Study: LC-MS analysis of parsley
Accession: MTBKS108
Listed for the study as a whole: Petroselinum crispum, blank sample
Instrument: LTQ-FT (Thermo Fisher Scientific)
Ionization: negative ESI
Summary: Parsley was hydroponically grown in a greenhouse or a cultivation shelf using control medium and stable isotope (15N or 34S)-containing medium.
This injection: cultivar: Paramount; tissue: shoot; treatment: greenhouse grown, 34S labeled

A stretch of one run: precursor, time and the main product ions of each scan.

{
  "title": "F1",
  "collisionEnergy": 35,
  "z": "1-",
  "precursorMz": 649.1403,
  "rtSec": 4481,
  "peak_mz": [489.235, 517.576, 534.062, 545.630, 563.338, 604.269, 605.304, 607.278, 620.698, 633.398],
  "intensity": [999, 355, 242, 263, 267, 300, 268, 913, 418, 264]
}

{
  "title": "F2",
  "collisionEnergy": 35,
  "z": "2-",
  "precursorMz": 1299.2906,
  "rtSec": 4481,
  "peak_mz": [563.244, 605.250, 789.045, 1079.023, 1254.985],
  "intensity": [83, 999, 234, 190, 163]
}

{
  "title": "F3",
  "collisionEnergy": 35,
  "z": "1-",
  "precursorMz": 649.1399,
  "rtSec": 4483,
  "peak_mz": [326.336, 456.189, 549.271, 561.961, 604.304, 606.121, 606.732, 627.594, 629.549, 632.276],
  "intensity": [72, 86, 76, 80, 152, 999, 83, 89, 119, 69]
}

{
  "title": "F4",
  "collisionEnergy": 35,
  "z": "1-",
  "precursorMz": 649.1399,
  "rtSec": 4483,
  "peak_mz": [397.228, 479.529, 587.230, 604.330, 605.186, 606.599, 607.263, 621.074, 631.211, 632.123],
  "intensity": [59, 83, 50, 194, 101, 59, 999, 119, 55, 54]
}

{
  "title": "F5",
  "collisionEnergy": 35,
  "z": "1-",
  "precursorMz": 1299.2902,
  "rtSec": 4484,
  "peak_mz": [706.766, 780.094, 1118.649, 1280.496],
  "intensity": [460, 797, 797, 999]
}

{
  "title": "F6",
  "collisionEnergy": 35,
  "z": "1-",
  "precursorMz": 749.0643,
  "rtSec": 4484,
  "peak_mz": [606.058, 673.237, 701.857, 702.983, 703.654, 704.463, 705.135, 712.353, 730.172, 731.006],
  "intensity": [66, 53, 84, 999, 214, 56, 81, 97, 83, 59]
}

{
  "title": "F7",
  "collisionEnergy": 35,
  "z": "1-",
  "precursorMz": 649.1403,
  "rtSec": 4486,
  "peak_mz": [605.214],
  "intensity": [999]
}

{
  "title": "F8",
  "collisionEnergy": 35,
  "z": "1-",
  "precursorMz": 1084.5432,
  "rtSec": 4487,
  "peak_mz": [307.957, 868.032, 925.227, 970.499, 985.843, 1024.255, 1048.125, 1054.040, 1054.674, 1066.191],
  "intensity": [999, 135, 197, 190, 338, 196, 519, 378, 128, 431]
}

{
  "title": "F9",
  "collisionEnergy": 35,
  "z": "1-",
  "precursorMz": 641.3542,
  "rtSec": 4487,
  "peak_mz": [211.187, 387.456, 597.190, 623.432],
  "intensity": [28, 34, 39, 999]
}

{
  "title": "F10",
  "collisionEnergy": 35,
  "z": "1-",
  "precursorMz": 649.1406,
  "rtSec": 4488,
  "peak_mz": [605.163],
  "intensity": [999]
}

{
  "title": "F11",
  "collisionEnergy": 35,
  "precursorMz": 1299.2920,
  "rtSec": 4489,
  "peak_mz": [1022.806, 1239.476],
  "intensity": [580, 999]
}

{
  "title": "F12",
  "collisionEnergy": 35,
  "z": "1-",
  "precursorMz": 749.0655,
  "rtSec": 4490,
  "peak_mz": [495.407, 496.445, 662.932, 671.100, 682.981, 702.286, 703.092, 704.302, 731.382, 733.283],
  "intensity": [142, 66, 173, 184, 77, 81, 999, 68, 93, 97]
}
